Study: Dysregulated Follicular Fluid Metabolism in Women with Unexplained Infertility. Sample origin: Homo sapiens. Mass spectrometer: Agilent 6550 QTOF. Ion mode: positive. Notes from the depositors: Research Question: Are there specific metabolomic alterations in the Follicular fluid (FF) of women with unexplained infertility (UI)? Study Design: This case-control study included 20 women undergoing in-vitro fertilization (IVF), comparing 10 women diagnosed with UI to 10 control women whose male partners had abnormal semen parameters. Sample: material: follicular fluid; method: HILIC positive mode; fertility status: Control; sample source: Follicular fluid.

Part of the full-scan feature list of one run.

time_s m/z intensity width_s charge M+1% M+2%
427 292.116 8.1e3 26 - - -
427 317.056 3.7e3 18 - - -
427 120.079 3.5e3 33 - - -
427 370.222 3.4e3 26 - - -
427 160.103 3.2e3 26 - - -
427 156.138 2.6e3 29 - - -
427 157.105 2.5e3 22 - - -
427 654.946 2.5e3 15 - - -
427 594.233 2.3e3 19 - - -
427 663.448 2.2e3 26 - - -
427 303.131 1.8e3 15 - - -
427 161.162 1.8e3 33 - - -
427 348.190 1.7e3 22 - - -
427 625.366 1.7e3 22 - - -
427 105.952 1.5e3 26 - - -
430 204.066 7.6e3 23 - - -
430 197.099 7.4e3 22 - - -
430 128.078 6.3e3 13 - - -
430 365.201 5.9e3 18 - - -
430 537.529 5.6e3 26 1 34 -
430 565.561 4.3e3 26 - - -
430 342.137 4.1e3 26 - - -
430 289.119 3.9e3 31 - - -
430 448.258 3.5e3 26 - - -
430 218.083 3.3e3 37 - - -
430 146.978 3.1e3 33 - - -
430 346.140 3.1e3 62 - - -
430 353.932 3.0e3 30 - - -
430 237.058 2.6e3 29 - - -
430 377.225 2.5e3 22 - - -
430 179.126 2.4e3 15 - - -
430 127.095 2.4e3 17 - - -
430 277.118 2.2e3 37 - - -
430 179.087 2.0e3 22 - - -
430 497.297 1.9e3 22 - - -
430 135.009 1.9e3 17 - - -
430 432.271 1.8e3 22 - - -
430 271.099 1.7e3 33 - - -
430 333.178 1.6e3 18 - - -
430 491.297 1.6e3 26 - - -
430 492.284 1.4e3 17 - - -
433 116.105 7.8e3 38 - - -
433 112.075 6.2e3 18 - - -
433 439.218 5.9e3 31 - - -
433 159.046 5.2e3 45 - - -
433 250.127 4.7e3 13 - - -
433 274.271 4.0e3 45 - - -
433 114.090 3.6e3 41 - - -
433 451.220 3.4e3 33 - - -
433 286.129 3.3e3 21 - - -
433 349.197 3.2e3 14 - - -
433 433.207 3.2e3 34 - - -
433 150.125 3.1e3 45 - - -
433 496.242 3.0e3 17 - - -
433 311.194 2.6e3 38 - - -
433 229.116 2.1e3 17 - - -
433 197.136 1.9e3 17 - - -
433 482.400 1.3e3 26 - - -
437 425.205 7.6e3 26 - - -
437 314.180 7.3e3 14 - - -
437 380.183 7.3e3 31 - - -
437 302.119 7.2e3 14 - - -
437 126.101 5.6e3 72 - - -
437 295.129 5.6e3 26 - - -
437 191.073 3.9e3 17 - - -
437 159.111 3.2e3 41 - - -
437 111.078 2.7e3 44 - - -
437 478.229 2.5e3 17 - - -
437 226.110 2.5e3 17 - - -
437 121.038 2.4e3 22 - - -
437 394.208 2.4e3 14 - - -
437 293.240 2.3e3 41 - - -
437 115.085 2.2e3 17 - - -
437 169.095 2.1e3 37 - - -
437 427.091 2.1e3 34 - - -
437 356.167 2.1e3 17 - - -
437 547.288 2.0e3 21 - - -
437 449.072 1.9e3 29 - - -
437 201.121 1.6e3 14 - - -
440 397.208 8.4e3 29 - - -
440 494.260 6.9e3 29 - - -
440 409.207 5.5e3 31 - - -
440 293.148 4.5e3 34 - - -
440 109.075 3.7e3 21 - - -
440 565.297 3.2e3 21 - - -
440 608.339 2.2e3 21 - - -
440 438.269 2.1e3 21 - - -
440 553.296 2.1e3 21 - - -
440 510.256 2.0e3 17 - - -
440 318.145 1.9e3 17 - - -
440 814.624 1.8e3 17 - - -
440 438.238 1.7e3 21 - - -
444 247.137 6.8e3 11 - - -
444 151.046 5.9e3 11 - - -
444 511.291 3.7e3 26 - - -
444 551.282 2.1e3 21 - - -
444 441.254 2.1e3 15 - - -
448 344.165 4.4e3 24 - - -
451 861.401 6.1e3 17 - - -
454 964.385 8.4e3 17 2 86 -
